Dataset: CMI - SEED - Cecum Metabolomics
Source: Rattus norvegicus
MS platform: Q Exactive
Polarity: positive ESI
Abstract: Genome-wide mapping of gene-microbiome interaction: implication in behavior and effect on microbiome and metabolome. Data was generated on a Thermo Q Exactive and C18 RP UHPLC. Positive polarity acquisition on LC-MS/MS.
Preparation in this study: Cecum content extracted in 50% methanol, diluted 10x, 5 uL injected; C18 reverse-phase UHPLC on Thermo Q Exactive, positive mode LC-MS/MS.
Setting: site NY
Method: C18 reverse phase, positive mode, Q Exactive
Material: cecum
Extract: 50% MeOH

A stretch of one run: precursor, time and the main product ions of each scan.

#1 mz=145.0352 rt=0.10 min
122.0192:100 84.9597:15 121.9660:13 97.0077:7 104.0088:4

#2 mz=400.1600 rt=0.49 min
400.1584:100 136.0618:11 70.0656:7 127.0869:6 341.8067:6

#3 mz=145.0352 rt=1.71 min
122.0192:100 84.9598:14 121.9663:13 97.0076:7

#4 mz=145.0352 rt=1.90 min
122.0191:100 84.9598:12 121.9662:12 97.0078:7 104.0087:4

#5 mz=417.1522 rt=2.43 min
417.1519:100 86.0967:16 72.0812:7 70.0663:3

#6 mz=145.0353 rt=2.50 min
122.0192:100 121.9661:20 84.9598:8 97.0076:8

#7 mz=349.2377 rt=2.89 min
349.2376:100 295.2052:12 81.0700:10 313.2151:10 159.1171:8 86.0967:8 157.1007:7 271.8197:5 199.1495:5 197.1325:5 185.1306:5 171.1165:5 327.7381:4

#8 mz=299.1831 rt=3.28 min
299.1819:100 107.0497:32 263.1063:32 281.1169:23 133.0648:18 187.0754:11 239.1092:6 282.1212:6 84.9574:5 67.8970:4

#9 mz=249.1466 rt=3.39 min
249.1464:100 185.0361:7 137.0902:3 53.0174:3 63.9281:2

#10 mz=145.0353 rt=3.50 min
122.0192:100 121.9661:30 97.0077:6 84.9599:6 62.9295:5

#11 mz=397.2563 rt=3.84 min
397.2558:100 272.1276:13 272.9509:3 87.1244:2 57.0830:2

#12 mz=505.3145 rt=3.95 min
505.3116:100 80.9479:38 465.2215:27 379.3680:6 63.0297:4

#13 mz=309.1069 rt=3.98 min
309.1071:100 159.0393:20 62.9820:2 61.9898:1 93.0033:1

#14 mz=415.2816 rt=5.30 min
415.2791:100 119.0857:10 397.2704:7 159.1170:6 147.1168:6 107.0855:6 109.1010:6 356.8399:5 145.1008:5 383.1660:5 124.8669:4

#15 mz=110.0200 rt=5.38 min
87.0041:100 77.9990:15 67.0546:10 96.0093:8 88.0044:4

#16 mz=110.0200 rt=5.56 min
87.0041:100 77.9989:13 96.0093:7 67.0546:5

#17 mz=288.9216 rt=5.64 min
90.9767:100 107.0492:24 220.9347:12 202.0327:8 149.1377:8 280.1437:6 251.2559:6 84.0913:6

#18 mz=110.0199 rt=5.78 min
87.0040:100 77.9988:14 67.0545:13 96.0093:9

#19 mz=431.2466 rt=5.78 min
431.2470:100 413.2351:72 414.2368:8 375.1623:7 266.9983:7 105.8553:7 129.9828:6 65.8982:6 184.8112:5

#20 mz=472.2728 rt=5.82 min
80.9480:100 449.2569:62 431.2473:48 413.2384:28 450.2653:12 437.2639:9 432.2479:6 215.9027:6 235.1052:6 401.9807:6 312.0501:5 386.7397:5 170.9639:5

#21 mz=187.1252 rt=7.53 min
187.1227:100 88.0216:32 122.9643:26 164.1500:4 62.0208:3

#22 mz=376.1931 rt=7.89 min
335.1664:100 333.1496:17 336.1689:12 331.1356:5

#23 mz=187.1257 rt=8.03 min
187.1230:100 88.0215:29 122.9646:17 83.0860:4 66.9686:3

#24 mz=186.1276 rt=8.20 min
186.1277:100 88.0216:24 122.9647:22 121.9664:21 120.9650:6

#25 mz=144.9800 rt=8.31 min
121.9662:100 62.9295:19 103.9555:13 144.9821:4

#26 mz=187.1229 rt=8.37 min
187.1227:100 122.9646:19 88.0218:19 124.1073:2 164.1604:2 154.9542:2 55.9522:2

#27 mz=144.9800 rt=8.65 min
121.9661:100 62.9294:19 103.9555:13 144.9821:4

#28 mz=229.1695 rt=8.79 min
229.1698:100 222.9631:3

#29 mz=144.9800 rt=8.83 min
121.9661:100 62.9294:20 103.9555:14 144.9821:4

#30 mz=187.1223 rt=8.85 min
187.1225:100 88.0216:18 122.9639:10 145.9801:3 123.9640:2 90.0893:1

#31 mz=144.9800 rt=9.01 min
121.9661:100 62.9294:21 103.9555:14

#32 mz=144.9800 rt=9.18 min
121.9662:100 62.9295:19 103.9555:13

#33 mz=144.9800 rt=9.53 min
121.9661:100 62.9294:20 103.9555:13

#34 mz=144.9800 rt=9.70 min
121.9661:100 62.9294:19 103.9555:16 144.9823:4 120.9651:4

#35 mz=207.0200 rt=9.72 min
115.9640:100 133.9744:27 184.0013:11 165.9905:7 156.9907:5

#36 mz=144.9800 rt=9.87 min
121.9661:100 62.9294:20 103.9557:10 144.9825:4

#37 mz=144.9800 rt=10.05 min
121.9661:100 62.9294:17 103.9554:10

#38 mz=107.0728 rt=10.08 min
107.0728:100 90.4866:13

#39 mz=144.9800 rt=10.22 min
121.9661:100 62.9294:18 103.9556:14

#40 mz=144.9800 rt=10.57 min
121.9661:100 62.9294:19 103.9554:12 144.9821:5

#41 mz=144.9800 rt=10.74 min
121.9660:100 62.9294:19 103.9555:13

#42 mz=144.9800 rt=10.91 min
121.9661:100 62.9294:18 103.9555:13 144.9822:4

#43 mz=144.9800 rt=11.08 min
121.9661:100 62.9294:21 103.9555:13 144.9822:4

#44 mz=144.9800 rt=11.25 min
121.9660:100 62.9294:19 103.9554:15 144.9822:4

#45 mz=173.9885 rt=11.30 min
140.0563:100 66.0350:88

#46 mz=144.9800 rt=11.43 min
121.9660:100 62.9294:18 103.9554:12

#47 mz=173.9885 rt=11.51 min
132.0812:100 50.0422:70

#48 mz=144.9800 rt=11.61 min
121.9660:100 62.9294:19 103.9554:14

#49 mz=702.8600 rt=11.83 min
226.9516:100 158.9640:58 90.9766:54 362.9265:11
